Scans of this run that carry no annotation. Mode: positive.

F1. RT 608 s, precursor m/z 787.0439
117.0900|19, 175.1328|11, 184.0750|25, 233.1676|11, 447.2878|15, 505.3312|10, 563.3766|12, 621.4191|10, 679.4625|10, 785.4608|12, 785.5368|103, 787.0385|999

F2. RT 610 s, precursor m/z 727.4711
184.0750|20, 359.1971|15, 704.4663|57, 704.9657|38, 705.4786|24, 705.9858|22, 727.4727|999

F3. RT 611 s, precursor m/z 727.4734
190.9040|27, 365.1087|19, 475.2734|21, 704.4609|34, 704.9723|41, 727.4717|999

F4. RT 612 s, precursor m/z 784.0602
117.0924|666, 157.1231|658, 184.0741|999, 186.1252|888, 621.4273|649, 679.4604|692

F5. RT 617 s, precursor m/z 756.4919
159.1158|17, 261.2203|39, 313.2752|111, 335.2608|87, 336.2684|20, 337.1057|19, 337.2772|25, 379.2892|14, 475.2845|15, 573.4852|25, 707.4591|15, 733.4896|21, 734.4925|25, 756.4924|999

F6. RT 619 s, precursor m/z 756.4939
87.0448|14, 263.2438|14, 417.2492|18, 476.2850|17, 533.3257|15, 591.3728|19, 649.4122|22, 704.9728|12, 733.4904|44, 733.9993|29, 734.4967|19, 756.4963|999

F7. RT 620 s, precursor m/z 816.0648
157.1014|16, 175.1347|13, 184.0723|20, 337.1045|22, 447.2882|19, 505.3355|15, 563.3704|22, 621.4227|16, 679.4689|12, 813.5195|13, 814.5486|97, 816.0606|999

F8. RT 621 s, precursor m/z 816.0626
184.0723|13, 215.1454|10, 313.1967|11, 389.2498|10, 447.2979|26, 505.3240|10, 563.3787|18, 621.4158|20, 813.5112|41, 814.5507|98, 816.0638|999

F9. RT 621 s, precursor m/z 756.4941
184.0749|32, 733.4919|40, 756.4933|999

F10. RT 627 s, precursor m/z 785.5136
184.0721|17, 417.2406|20, 591.3740|21, 707.4600|18, 708.4587|18, 762.5001|33, 763.0212|21, 785.5159|999

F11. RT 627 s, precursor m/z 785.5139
157.1193|14, 184.0717|26, 203.1286|14, 417.2508|20, 475.2970|13, 533.3298|16, 591.3803|14, 762.5081|48, 763.0107|17, 763.5197|15, 765.4918|11, 785.5135|999

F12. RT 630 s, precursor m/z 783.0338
87.0457|849, 184.0749|380, 475.2993|854, 533.3264|802, 591.3702|596, 649.4250|830, 722.5532|497, 762.5128|999, 763.0100|886, 764.0087|356

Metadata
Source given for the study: food metagenome
Instrument: maXis
Method: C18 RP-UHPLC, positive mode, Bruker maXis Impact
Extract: ethanol
Material: blueberry, organic, Costco (1/4 of one)
Setting: food
Food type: Blueberries_raw
Project: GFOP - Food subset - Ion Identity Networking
